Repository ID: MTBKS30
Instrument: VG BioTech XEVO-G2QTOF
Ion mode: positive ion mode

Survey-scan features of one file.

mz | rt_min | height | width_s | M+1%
548.333 | 12.02 | 1.8e2 | 7 | -
596.508 | 12.02 | 1.7e2 | 6 | -
706.502 | 12.02 | 1.7e2 | 7 | -
102.073 | 12.02 | 1.2e2 | 6 | -
617.439 | 12.03 | 3.5e2 | 7 | -
429.241 | 12.03 | 2.5e2 | 11 | -
363.162 | 12.03 | 2.5e2 | 4 | -
233.076 | 12.03 | 1.7e2 | 11 | -
187.125 | 12.03 | 2.5e2 | 6 | -
100.076 | 12.03 | 1.9e2 | 4 | -
191.963 | 12.03 | 1.7e2 | 4 | -
129.067 | 12.03 | 1.4e2 | 7 | -
486.365 | 12.03 | 1.2e2 | 4 | -
146.975 | 12.06 | 2.4e2 | 7 | -
379.154 | 12.06 | 1.7e2 | 9 | -
225.162 | 12.06 | 1.7e2 | 6 | -
596.498 | 12.06 | 1.3e2 | 5 | -
508.451 | 12.06 | 1.2e2 | 7 | -
365.171 | 12.07 | 3.4e2 | 8 | -
399.191 | 12.07 | 1.6e2 | 5 | -
749.496 | 12.07 | 1.1e2 | 5 | -
574.412 | 12.07 | 1.0e2 | 6 | -
565.141 | 12.08 | 2.0e2 | 5 | -
170.097 | 12.08 | 2.0e2 | 9 | -
349.190 | 12.08 | 1.9e2 | 7 | -
112.018 | 12.08 | 1.8e2 | 5 | -
240.161 | 12.08 | 1.4e2 | 6 | -
425.164 | 12.08 | 1.2e2 | 5 | -
146.979 | 12.09 | 3.6e2 | 7 | -
529.393 | 12.09 | 3.2e2 | 8 | -
431.178 | 12.09 | 1.5e2 | 5 | -
121.063 | 12.09 | 1.1e2 | 6 | -
166.097 | 12.09 | 1.1e2 | 3 | -
191.960 | 12.09 | 1.1e2 | 9 | -
525.221 | 12.10 | 2.6e2 | 3 | -
617.423 | 12.10 | 1.9e2 | 4 | -
428.996 | 12.10 | 1.6e2 | 4 | -
467.321 | 12.10 | 1.1e2 | 5 | -
236.965 | 12.11 | 3.2e2 | 9 | -
353.209 | 12.11 | 2.3e2 | 15 | 18
185.116 | 12.11 | 2.0e2 | 2 | -
336.196 | 12.11 | 1.6e2 | 4 | -
441.336 | 12.12 | 2.0e2 | 3 | -
749.511 | 12.12 | 2.0e2 | 3 | -
365.176 | 12.12 | 2.6e2 | 7 | -
136.022 | 12.12 | 1.8e2 | 11 | -
279.093 | 12.12 | 1.7e2 | 5 | -
146.984 | 12.12 | 1.7e2 | 4 | -
351.198 | 12.13 | 2.4e2 | 8 | -
235.179 | 12.13 | 1.7e2 | 7 | -
143.130 | 12.13 | 1.5e2 | 12 | -
365.161 | 12.14 | 1.7e2 | 7 | -
399.198 | 12.14 | 1.4e2 | 9 | -
383.189 | 12.14 | 1.2e2 | 6 | -
251.181 | 12.14 | 1.1e2 | 5 | -
335.202 | 12.15 | 3.0e2 | 6 | -
142.101 | 12.15 | 2.1e2 | 7 | -
385.201 | 12.15 | 1.6e2 | 7 | -
182.189 | 12.15 | 1.5e2 | 5 | -
415.190 | 12.15 | 1.3e2 | 8 | -
275.123 | 12.15 | 1.1e2 | 5 | -
202.180 | 12.17 | 1.9e2 | 9 | -
347.186 | 12.17 | 1.7e2 | 4 | -
142.097 | 12.17 | 1.5e2 | 8 | -
381.173 | 12.17 | 1.4e2 | 9 | -
88.075 | 12.17 | 1.2e2 | 7 | -
100.076 | 12.20 | 2.3e2 | 14 | -
422.292 | 12.20 | 1.6e2 | 6 | -
207.158 | 12.20 | 1.5e2 | 9 | -
200.125 | 12.20 | 1.2e2 | 13 | -
179.063 | 12.20 | 1.1e2 | 10 | -
354.406 | 12.21 | 1.7e2 | 7 | -
129.063 | 12.21 | 1.4e2 | 4 | -
236.959 | 12.22 | 2.8e2 | 5 | -
231.100 | 12.22 | 2.7e2 | 9 | -
170.092 | 12.22 | 1.2e2 | 2 | -
331.152 | 12.22 | 1.1e2 | 10 | -
240.161 | 12.22 | 2.4e2 | 2 | -
189.958 | 12.22 | 2.1e2 | 5 | -
541.220 | 12.22 | 1.6e2 | 11 | -
139.913 | 12.22 | 1.5e2 | 6 | -
397.158 | 12.22 | 1.2e2 | 8 | -
114.092 | 12.22 | 1.1e2 | 10 | -
525.231 | 12.23 | 3.3e2 | 12 | 48
383.184 | 12.24 | 1.5e2 | 7 | -
202.183 | 12.25 | 2.3e2 | 2 | -
399.187 | 12.25 | 2.2e2 | 2 | -
121.064 | 12.25 | 1.1e2 | 8 | -
507.209 | 12.25 | 1.1e2 | 5 | -
367.197 | 12.26 | 2.0e2 | 2 | -
187.131 | 12.26 | 1.4e2 | 4 | -
182.985 | 12.26 | 1.2e2 | 4 | -
130.162 | 12.27 | 2.2e2 | 7 | -
427.157 | 12.27 | 1.1e2 | 8 | -
525.213 | 12.27 | 1.7e2 | 4 | -
125.081 | 12.27 | 1.2e2 | 6 | -
132.138 | 12.27 | 1.1e2 | 9 | -
279.095 | 12.29 | 1.6e2 | 5 | -
338.338 | 12.29 | 1.1e2 | 7 | -
235.137 | 12.30 | 2.0e2 | 2 | -
129.067 | 12.30 | 1.6e2 | 7 | -
363.163 | 12.30 | 1.4e2 | 7 | -
422.302 | 12.31 | 1.3e2 | 4 | -
507.218 | 12.31 | 1.1e2 | 4 | -
233.081 | 12.31 | 2.3e2 | 5 | -
187.126 | 12.31 | 2.0e2 | 5 | -
136.018 | 12.31 | 1.1e2 | 9 | -
381.168 | 12.34 | 2.1e2 | 6 | -
413.170 | 12.34 | 1.5e2 | 4 | -
429.228 | 12.35 | 1.3e2 | 6 | -
289.152 | 12.36 | 1.6e2 | 5 | -
86.079 | 12.36 | 1.2e2 | 9 | -
231.092 | 12.36 | 1.1e2 | 5 | -
379.159 | 12.36 | 1.1e2 | 2 | -
200.127 | 12.37 | 2.5e2 | 5 | -
231.100 | 12.37 | 2.3e2 | 16 | -
225.168 | 12.37 | 1.5e2 | 6 | -
347.190 | 12.37 | 1.4e2 | 6 | -
121.066 | 12.37 | 1.3e2 | 6 | -
354.404 | 12.37 | 1.7e2 | 3 | -
381.162 | 12.39 | 2.4e2 | 4 | -
363.156 | 12.39 | 2.1e2 | 8 | -
207.156 | 12.39 | 1.3e2 | 5 | -
100.112 | 12.40 | 1.1e2 | 9 | -
354.410 | 12.41 | 2.8e2 | 7 | -
367.193 | 12.41 | 2.0e2 | 6 | -
236.969 | 12.41 | 1.5e2 | 6 | -
347.178 | 12.41 | 1.3e2 | 4 | -
255.158 | 12.41 | 1.5e2 | 3 | -
397.177 | 12.41 | 1.1e2 | 4 | -
143.122 | 12.42 | 3.0e2 | 4 | -
171.153 | 12.42 | 2.9e2 | 4 | -
235.185 | 12.42 | 2.3e2 | 3 | -
225.166 | 12.42 | 1.6e2 | 4 | -
353.208 | 12.43 | 2.3e2 | 5 | -
112.087 | 12.43 | 1.6e2 | 14 | -
337.208 | 12.44 | 1.6e2 | 7 | -
369.201 | 12.45 | 2.4e2 | 3 | -
569.370 | 12.46 | 2.6e2 | 4 | -
240.156 | 12.46 | 2.1e2 | 10 | -
537.155 | 12.46 | 1.6e2 | 4 | -
558.107 | 12.49 | 3.4e2 | 4 | -
170.097 | 12.49 | 2.2e2 | 9 | -
525.215 | 12.50 | 1.7e2 | 5 | -
338.343 | 12.50 | 1.7e2 | 6 | -
129.066 | 12.50 | 1.6e2 | 10 | -
235.135 | 12.50 | 1.4e2 | 6 | -
279.092 | 12.50 | 1.3e2 | 9 | -
234.964 | 12.50 | 3.6e2 | 19 | -
569.362 | 12.50 | 2.6e2 | 7 | -
381.158 | 12.50 | 1.6e2 | 15 | -
142.100 | 12.50 | 1.1e2 | 11 | -
254.153 | 12.51 | 3.2e2 | 8 | -
279.097 | 12.51 | 1.9e2 | 5 | -
538.167 | 12.51 | 1.4e2 | 2 | -
281.246 | 12.51 | 1.2e2 | 3 | -
225.170 | 12.52 | 2.0e2 | 4 | -
349.190 | 12.52 | 1.3e2 | 4 | -
171.148 | 12.53 | 3.7e2 | 12 | -
347.183 | 12.53 | 2.0e2 | 2 | -
254.160 | 12.53 | 1.8e2 | 10 | -
112.086 | 12.53 | 1.2e2 | 3 | -
383.184 | 12.53 | 1.2e2 | 8 | -
233.081 | 12.54 | 2.3e2 | 2 | -
428.998 | 12.54 | 2.0e2 | 7 | -
705.133 | 12.54 | 1.7e2 | 3 | -
559.075 | 12.54 | 1.3e2 | 4 | -
369.203 | 12.55 | 2.3e2 | 2 | -
391.279 | 12.55 | 1.6e2 | 7 | -
337.219 | 12.55 | 1.1e2 | 12 | -
367.188 | 12.56 | 3.3e2 | 5 | -
354.410 | 12.56 | 2.2e2 | 6 | -
200.131 | 12.56 | 1.3e2 | 6 | -
415.182 | 12.56 | 1.1e2 | 4 | -
231.099 | 12.57 | 2.1e2 | 16 | -
235.179 | 12.57 | 1.8e2 | 18 | -
525.225 | 12.57 | 2.9e2 | 12 | -
240.163 | 12.57 | 1.8e2 | 5 | -
536.155 | 12.57 | 1.6e2 | 2 | -
111.090 | 12.57 | 1.4e2 | 10 | -
369.196 | 12.58 | 1.6e2 | 4 | -
139.915 | 12.58 | 1.6e2 | 10 | -
565.160 | 12.58 | 1.2e2 | 6 | -
353.219 | 12.58 | 1.2e2 | 9 | -
337.199 | 12.58 | 1.1e2 | 6 | -
102.074 | 12.59 | 2.1e2 | 8 | -
399.188 | 12.59 | 1.4e2 | 9 | -
142.093 | 12.59 | 1.3e2 | 13 | -
399.199 | 12.62 | 1.4e2 | 7 | -
275.123 | 12.62 | 1.1e2 | 6 | -
425.155 | 12.62 | 1.1e2 | 6 | -
207.161 | 12.63 | 1.8e2 | 2 | -
184.985 | 12.63 | 1.3e2 | 4 | -
114.089 | 12.63 | 1.2e2 | 6 | -
184.132 | 12.64 | 2.0e2 | 11 | -
413.171 | 12.64 | 1.6e2 | 3 | -
129.063 | 12.64 | 1.5e2 | 4 | -
115.087 | 12.64 | 1.1e2 | 3 | -
198.152 | 12.64 | 1.1e2 | 9 | -
187.123 | 12.65 | 1.5e2 | 9 | -
